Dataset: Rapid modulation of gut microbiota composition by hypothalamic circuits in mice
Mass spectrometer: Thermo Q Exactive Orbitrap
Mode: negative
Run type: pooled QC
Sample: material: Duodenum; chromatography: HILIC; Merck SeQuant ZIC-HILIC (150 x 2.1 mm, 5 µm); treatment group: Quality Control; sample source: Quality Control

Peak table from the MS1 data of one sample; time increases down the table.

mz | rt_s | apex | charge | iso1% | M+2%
138.9861 | 816 | 7.9e4 | - | - | -
192.0344 | 816 | 2.4e4 | - | - | -
233.9304 | 819 | 4.1e4 | - | - | -
248.9219 | 823 | 3.7e5 | - | - | -
606.0739 | 823 | 3.4e5 | 1 | 17 | -
273.1203 | 823 | 2.3e5 | - | - | -
217.9923 | 823 | 1.2e5 | - | - | -
628.0582 | 823 | 1.1e5 | - | - | -
159.9664 | 823 | 1.1e5 | - | - | -
232.9446 | 823 | 9.7e4 | - | - | -
221.9032 | 823 | 4.8e4 | - | - | -
249.9350 | 823 | 3.8e4 | - | - | -
124.9852 | 826 | 5.9e4 | - | - | -
248.0777 | 826 | 5.6e4 | - | - | -
182.9237 | 826 | 3.5e4 | - | - | -
82.9466 | 826 | 2.9e4 | - | - | -
297.1131 | 826 | 2.5e4 | - | - | -
91.0280 | 829 | 3.9e5 | - | - | -
164.9580 | 829 | 2.5e5 | - | - | -
259.1045 | 829 | 1.5e5 | - | - | -
322.0446 | 829 | 6.0e4 | - | - | -
118.9053 | 829 | 5.0e4 | - | - | -
170.8343 | 829 | 2.5e4 | - | - | -
218.9642 | 832 | 1.5e5 | - | - | -
236.0051 | 832 | 3.2e4 | - | - | -
178.9782 | 832 | 2.9e4 | - | - | -
191.9310 | 832 | 2.6e4 | - | - | -
166.0156 | 832 | 2.3e4 | - | - | -
232.0940 | 835 | 2.3e5 | - | - | -
90.9849 | 835 | 5.8e4 | - | - | -
188.0686 | 835 | 5.5e4 | - | - | -
292.1150 | 835 | 4.6e4 | - | - | -
115.0414 | 835 | 4.4e4 | - | - | -
159.0674 | 835 | 4.3e4 | - | - | -
90.9115 | 835 | 4.2e4 | - | - | -
194.9472 | 835 | 3.8e4 | - | - | -
84.9912 | 835 | 3.4e4 | - | - | -
177.0415 | 835 | 3.2e4 | - | - | -
191.0681 | 839 | 5.7e5 | - | - | -
170.9453 | 839 | 4.5e4 | - | - | -
313.0984 | 839 | 3.8e4 | - | - | -
141.0318 | 839 | 3.1e4 | - | - | -
90.9812 | 842 | 4.0e5 | - | - | -
169.0516 | 842 | 1.5e5 | - | - | -
181.9481 | 842 | 1.3e5 | - | - | -
237.9504 | 842 | 6.8e4 | - | - | -
188.9338 | 842 | 5.2e4 | - | - | -
403.3068 | 842 | 4.7e4 | - | - | -
224.9999 | 842 | 4.7e4 | - | - | -
238.9321 | 842 | 4.1e4 | - | - | -
162.9835 | 842 | 4.0e4 | - | - | -
394.8904 | 842 | 2.6e4 | - | - | -
257.9190 | 842 | 2.5e4 | - | - | -
203.9373 | 845 | 7.1e4 | - | - | -
154.9294 | 845 | 7.0e4 | - | - | -
140.0131 | 845 | 5.9e4 | - | - | -
88.0046 | 845 | 5.4e4 | - | - | -
114.0208 | 845 | 4.4e4 | - | - | -
144.9245 | 845 | 3.8e4 | - | - | -
125.0005 | 845 | 3.4e4 | - | - | -
232.9255 | 845 | 2.2e4 | - | - | -
91.0276 | 848 | 3.9e5 | - | - | -
316.9481 | 848 | 5.8e4 | - | - | -
170.8718 | 848 | 5.2e4 | - | - | -
192.0345 | 848 | 3.3e4 | - | - | -
295.2282 | 848 | 3.2e4 | - | - | -
220.9626 | 848 | 2.6e4 | - | - | -
208.9351 | 852 | 1.7e5 | - | - | -
130.9585 | 852 | 1.0e5 | - | - | -
72.9933 | 852 | 6.0e4 | - | - | -
132.8691 | 855 | 5.4e5 | - | - | -
90.9814 | 855 | 4.1e5 | - | - | -
119.9483 | 855 | 3.6e5 | - | - | -
180.9740 | 855 | 2.2e5 | - | - | -
157.9773 | 855 | 2.0e5 | - | - | -
102.9578 | 855 | 1.8e5 | - | - | -
121.9453 | 855 | 1.5e5 | - | - | -
162.9411 | 855 | 8.0e4 | - | - | -
210.9321 | 855 | 7.2e4 | - | - | -
254.0154 | 855 | 6.9e4 | - | - | -
194.0830 | 855 | 5.8e4 | - | - | -
146.9732 | 855 | 5.7e4 | - | - | -
139.0049 | 855 | 3.7e4 | - | - | -
84.9437 | 855 | 3.1e4 | - | - | -
160.0626 | 855 | 3.1e4 | - | - | -
165.0315 | 855 | 2.5e4 | - | - | -
160.8981 | 855 | 2.4e4 | - | - | -
157.0129 | 858 | 1.7e5 | - | - | -
189.9324 | 858 | 9.2e4 | - | - | -
104.9551 | 858 | 7.3e4 | - | - | -
147.9642 | 858 | 6.2e4 | - | - | -
265.9504 | 858 | 5.7e4 | - | - | -
118.0062 | 858 | 4.0e4 | - | - | -
173.0828 | 858 | 3.8e4 | - | - | -
266.9248 | 858 | 3.7e4 | - | - | -
145.9429 | 858 | 3.0e4 | - | - | -
228.9993 | 861 | 1.5e5 | - | - | -
248.9604 | 861 | 1.4e5 | - | - | -
197.9638 | 861 | 1.2e5 | - | - | -
159.9730 | 861 | 9.6e4 | - | - | -
